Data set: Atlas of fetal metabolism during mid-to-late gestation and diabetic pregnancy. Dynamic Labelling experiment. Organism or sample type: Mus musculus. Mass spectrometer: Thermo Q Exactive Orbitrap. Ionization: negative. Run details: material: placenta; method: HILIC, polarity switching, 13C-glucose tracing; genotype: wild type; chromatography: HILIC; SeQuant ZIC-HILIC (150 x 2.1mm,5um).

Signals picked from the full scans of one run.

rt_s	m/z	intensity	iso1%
457	535.1794	5.5e4	-
457	81.0233	5.4e4	-
457	153.0267	5.2e4	-
457	170.0191	5.0e4	-
457	237.0064	4.9e4	-
457	949.1655	4.7e4	-
457	302.0540	4.3e4	-
457	350.0886	4.3e4	-
457	427.0690	3.9e4	-
457	155.0336	3.4e4	-
457	955.1867	3.4e4	-
457	147.0751	3.4e4	-
457	971.1488	2.4e4	-
457	145.1220	2.3e4	-
460	471.1034	2.2e5	-
460	264.1081	1.2e5	-
460	368.0361	1.2e5	-
460	298.0281	1.0e5	-
460	376.0044	6.9e4	-
460	135.0436	4.8e4	-
460	542.1135	4.3e4	-
460	258.9201	3.8e4	-
460	72.0077	2.3e4	-
463	145.0493	2.2e5	-
463	321.1292	2.1e5	15
463	191.0653	1.7e5	-
463	236.0295	1.1e5	-
463	99.0437	9.4e4	-
463	684.0821	8.9e4	-
463	562.0336	8.8e4	-
463	313.0030	6.6e4	-
463	274.1038	4.6e4	-
463	220.0920	2.7e4	-
463	136.9900	2.7e4	-
463	468.0096	2.6e4	-
466	306.0754	2.2e5	-
466	242.9959	1.4e5	-
466	152.0008	1.1e5	-
466	335.0740	1.0e5	-
466	324.0769	7.8e4	-
466	302.0982	7.7e4	-
466	268.0123	7.6e4	-
466	421.1562	6.2e4	-
466	192.0687	5.2e4	-
466	208.0192	5.0e4	-
466	318.0215	4.8e4	-
466	146.0716	3.4e4	-
466	323.1085	3.3e4	-
466	315.0403	2.9e4	-
466	193.0708	2.5e4	-
469	316.0833	2.5e5	-
469	317.0868	2.5e5	31
469	383.0822	2.1e5	-
469	139.0056	1.8e5	-
469	506.0426	1.8e5	-
469	469.0878	1.6e5	-
469	105.0647	1.5e5	-
469	488.1604	1.4e5	-
469	561.1294	1.3e5	-
469	337.0616	1.1e5	-
469	170.0333	9.9e4	-
469	169.0298	9.6e4	-
469	132.0473	9.3e4	-
469	207.0602	9.1e4	-
469	491.1283	7.9e4	-
469	295.0924	7.1e4	-
469	547.1339	7.1e4	-
469	152.9943	6.4e4	-
469	225.0983	6.3e4	-
469	184.0004	6.2e4	-
469	357.1327	6.0e4	-
469	123.9006	5.8e4	-
469	405.0641	5.8e4	-
469	521.1372	5.6e4	-
469	505.0469	5.6e4	-
469	410.0145	5.4e4	-
469	187.0429	4.4e4	-
469	250.0188	3.8e4	-
469	490.1668	3.6e4	-
469	339.0684	3.5e4	-
469	395.9982	3.2e4	-
469	217.0573	3.1e4	-
469	171.0367	3.1e4	-
469	199.0712	2.9e4	-
469	158.0444	2.6e4	-
472	222.9768	1.5e5	-
472	244.9587	1.4e5	-
472	322.0720	1.3e5	-
472	146.0493	1.0e5	-
472	332.0782	1.0e5	-
472	592.1709	9.9e4	-
472	390.9800	9.6e4	-
472	524.1044	8.2e4	-
472	326.9059	7.9e4	-
472	219.0497	7.6e4	-
472	258.0375	6.9e4	-
472	100.0390	4.6e4	-
472	200.0552	4.0e4	-
472	132.8664	3.4e4	-
472	278.0508	3.3e4	-
472	214.0565	2.8e4	-
472	277.1835	2.8e4	-
472	218.0294	2.6e4	-
472	117.0655	2.5e4	-
472	297.0210	2.5e4	-
472	127.9975	2.5e4	-
472	213.1847	2.1e4	-
472	152.0700	2.0e4	-
475	247.0925	2.2e5	-
475	348.0218	1.8e5	-
475	304.1141	1.2e5	-
475	556.1626	1.1e5	-
475	372.9692	1.0e5	-
475	194.9046	9.6e4	-
475	294.9924	7.3e4	-
475	140.0106	6.9e4	-
475	425.1356	5.7e4	-
475	250.0924	4.4e4	-
475	217.0149	4.2e4	-
475	286.0802	4.0e4	-
475	371.9731	2.7e4	-
475	293.9965	2.5e4	-
478	397.1135	1.6e5	-
478	116.0451	7.7e4	-
478	410.0971	4.6e4	-
478	236.1044	2.5e4	-
478	112.0107	2.3e4	-
482	174.0308	1.6e5	-
482	302.0676	1.6e5	-
482	303.0709	1.5e5	-
482	71.0124	1.5e5	-
482	90.0457	1.3e5	-
482	474.1448	1.2e5	37
482	213.0158	8.4e4	-
482	329.1112	7.7e4	-
482	304.0751	5.7e4	-
482	409.0415	5.6e4	-
482	391.0312	4.8e4	-
482	427.0520	3.4e4	-
482	118.0123	3.3e4	-
482	173.0013	2.9e4	-
482	130.9971	2.8e4	-
482	226.0475	2.7e4	-
482	96.9916	2.5e4	-
482	173.0918	2.4e4	-
482	203.0482	2.3e4	-
482	156.0652	1.8e4	-
482	280.2637	1.7e4	-
485	294.0504	2.3e5	-
485	250.0485	1.7e5	-
485	353.0584	1.5e5	-
485	183.0398	1.4e5	-
485	266.0039	1.3e5	-
485	177.0497	1.3e5	-
485	260.0225	1.2e5	-
485	315.0949	9.9e4	-
485	185.0555	9.7e4	-
485	175.0365	9.3e4	-
485	142.0496	8.6e4	-
485	216.1343	7.4e4	-
485	423.0284	7.4e4	-
485	283.1039	7.2e4	-
485	169.0605	6.9e4	-
485	186.0499	6.0e4	-
485	533.1341	5.9e4	-
485	382.0994	5.7e4	-
485	351.0927	5.7e4	-
485	213.0504	5.5e4	-
485	139.0500	5.0e4	-
485	132.0356	4.9e4	-
485	157.0604	4.6e4	-
485	301.9648	4.5e4	-
485	178.0531	4.2e4	-
485	272.0881	3.7e4	-
485	195.0053	3.2e4	-
485	125.0707	2.9e4	-
485	516.1550	2.4e4	-
485	141.0906	2.4e4	-
485	176.9346	2.4e4	-
485	401.0561	2.4e4	-
485	287.9858	1.9e4	-
488	343.0899	2.5e5	-
488	80.9638	1.0e5	-
488	221.0655	9.1e4	-
488	316.1138	8.9e4	-
488	526.1509	6.7e4	-
488	132.0335	6.6e4	-
488	608.1689	5.0e4	-
488	615.1525	5.0e4	-
488	251.0775	3.7e4	-
488	86.0233	2.9e4	-
488	308.0618	2.3e4	-
488	196.0695	2.3e4	-
488	96.9650	2.1e4	-
488	189.0392	1.9e4	-
488	114.9348	1.8e4	-
491	131.0336	2.0e5	-
491	217.0818	1.7e5	-
491	152.0104	1.4e5	-
491	168.0417	1.4e5	-
491	95.9604	9.5e4	-
491	148.0424	6.8e4	-
491	280.0348	6.5e4	-
491	428.0553	6.0e4	-
491	456.1024	4.2e4	-
491	397.1285	3.9e4	-
491	243.0475	3.3e4	-
491	154.0262	2.8e4	-
491	228.0632	2.5e4	-
491	162.0394	2.5e4	-
491	97.0281	2.4e4	-
491	349.1192	2.3e4	-
491	136.9608	2.1e4	-
491	162.0217	2.0e4	-
491	116.9582	1.9e4	-
494	337.0772	1.7e5	25
494	289.0556	1.4e5	31
494	480.1818	1.1e5	-
494	329.0591	1.0e5	-
494	117.0090	8.2e4	-
494	196.0215	7.1e4	-
494	150.9931	5.8e4	-
494	520.1422	5.0e4	-
494	306.0490	4.0e4	-
494	330.0625	3.8e4	-
494	237.0798	3.5e4	-
494	118.9501	3.4e4	-
494	455.0668	3.1e4	-
494	346.0377	3.0e4	-
494	343.1165	3.0e4	-
494	169.9848	2.9e4	-
494	107.0349	2.6e4	-
494	181.0129	2.5e4	-
494	144.0288	2.5e4	-
494	236.0029	2.5e4	-
498	194.0034	5.2e4	-
498	268.0853	4.3e4	-
498	284.0379	3.4e4	-
498	348.1400	2.9e4	-
498	146.0267	1.8e4	-
498	306.0679	1.7e4	-
501	193.0270	1.2e5	-
501	426.1603	6.9e4	-
501	239.0221	4.8e4	-
501	561.0722	4.2e4	42
501	84.0441	2.6e4	-
501	318.0189	2.2e4	-
501	214.0101	2.1e4	-
501	211.9987	2.0e4	-
501	180.9507	2.0e4	-
501	125.0342	1.9e4	-
501	213.0767	1.8e4	-
501	180.0654	1.8e4	-
501	149.0594	1.6e4	-
501	450.1715	1.5e4	-
504	172.9566	1.5e5	-
504	670.1640	1.5e5	-
504	416.0252	1.5e5	-
504	211.0002	1.3e5	16
504	295.0191	1.1e5	-
504	154.9460	9.4e4	-
504	122.0233	9.2e4	-
504	198.9530	8.0e4	-
504	258.9202	7.7e4	-
504	975.2042	7.4e4	-
504	571.0801	5.8e4	-
504	378.0250	5.8e4	-
504	198.0525	5.6e4	-
504	243.0977	4.8e4	-
504	659.1122	4.2e4	-
504	90.0174	3.2e4	-
504	178.0336	3.0e4	-
504	256.0929	2.8e4	-
504	152.9792	2.7e4	-
504	580.0446	2.6e4	-
504	415.1449	2.5e4	-
504	303.0584	2.2e4	-
507	203.0662	1.7e5	-
507	127.0386	1.4e5	-
507	224.0224	1.3e5	-
507	248.9827	9.0e4	-
507	363.0330	8.0e4	-
507	212.9614	7.3e4	-
507	326.9601	5.0e4	-
507	336.8975	3.6e4	-
507	698.1849	3.6e4	-
507	185.0750	3.4e4	-
507	122.9661	3.4e4	-
507	337.0546	3.1e4	-
507	206.0456	3.0e4	-
507	276.9308	2.9e4	-
507	110.0346	2.0e4	-
507	94.9761	1.9e4	-
507	197.9567	1.9e4	-
510	253.0492	2.2e5	-
510	316.0333	1.9e5	10
510	328.9799	1.7e5	-
510	251.0027	1.6e5	-
510	103.0386	1.0e5	-
510	362.0307	4.6e4	-
510	345.0088	4.6e4	-
510	150.0385	4.5e4	-
510	327.9836	4.4e4	-
510	339.0781	2.6e4	-
510	353.1481	1.9e4	-
510	338.0579	1.7e4	-
513	232.0094	2.2e5	-
513	698.1341	1.6e5	-
513	73.0281	1.5e5	-
513	192.0167	1.4e5	-
513	338.9876	1.4e5	25
513	246.9672	1.4e5	-
513	341.9975	1.3e5	-
513	361.0168	1.3e5	-
513	120.9794	8.7e4	-
513	421.0630	8.7e4	-
513	659.0376	6.5e4	-
513	228.9564	6.0e4	-
513	364.0268	5.8e4	-
513	249.9773	5.7e4	-
513	746.2819	5.4e4	-
513	313.0433	4.9e4	-
513	288.0051	4.4e4	-
513	379.0273	4.2e4	-
513	282.0375	4.0e4	-
513	398.9543	4.0e4	-
513	469.9847	3.2e4	-
513	74.0314	3.2e4	-
513	294.0479	2.8e4	-
513	242.0773	2.5e4	-
513	154.9584	2.4e4	-
513	155.1063	1.7e4	-
517	448.0027	2.2e5	-
517	684.0496	2.0e5	28
517	111.0186	1.8e5	-
517	494.0453	1.4e5	-
517	710.0461	1.2e5	-
517	839.0895	1.1e5	-
517	650.0366	1.0e5	-
517	151.5192	7.6e4	-
517	637.0569	7.2e4	-
517	305.5427	7.1e4	-
517	632.0685	6.9e4	-
517	631.0643	6.5e4	-
517	644.0280	6.4e4	-
517	253.0131	5.5e4	-
517	588.0736	5.3e4	-
517	817.1072	4.7e4	-
517	273.1561	4.3e4	-
517	276.0472	3.7e4	-
517	290.9669	3.5e4	-
517	120.0110	2.8e4	-
517	278.0330	2.7e4	-
517	78.9655	2.0e4	-
520	240.0173	2.0e5	-
520	139.0056	1.6e5	-
520	346.0546	1.6e5	-
520	427.0407	1.4e5	-
520	503.9977	1.2e5	-
520	171.0397	1.1e5	-
520	239.0157	8.1e4	-
520	290.0874	7.9e4	-
520	324.9444	6.8e4	-
520	431.0373	5.3e4	-
520	405.1001	3.7e4	-
520	286.0325	3.5e4	-
520	327.9545	2.6e4	-
520	74.9894	2.3e4	-
523	769.0735	2.2e5	-
523	589.0217	1.4e5	-
523	229.0819	1.1e5	-
523	399.0088	7.9e4	-
523	232.1292	6.3e4	-
523	791.0551	6.0e4	-
523	714.1955	5.2e4	-
523	448.1115	4.8e4	-
523	211.0312	4.4e4	-
523	189.0029	3.8e4	-
523	241.2163	2.0e4	-
526	563.0665	1.8e5	17
526	616.1478	1.5e5	29
526	241.9590	1.3e5	-
526	80.9637	1.1e5	-
526	307.1502	1.0e5	-
526	399.0449	9.3e4	-
526	313.1704	7.8e4	-
526	292.0666	6.3e4	-
526	202.1184	5.6e4	-
526	443.1391	5.4e4	-
526	140.0033	5.3e4	-
526	323.0768	5.0e4	-
526	619.1581	4.8e4	-
526	248.0767	4.1e4	-
526	223.0449	3.8e4	-
526	160.0238	3.6e4	-
526	277.1833	2.4e4	-
526	113.0536	1.8e4	-
526	154.0495	1.7e4	-
530	260.0880	2.5e5	-
530	261.0066	2.4e5	-
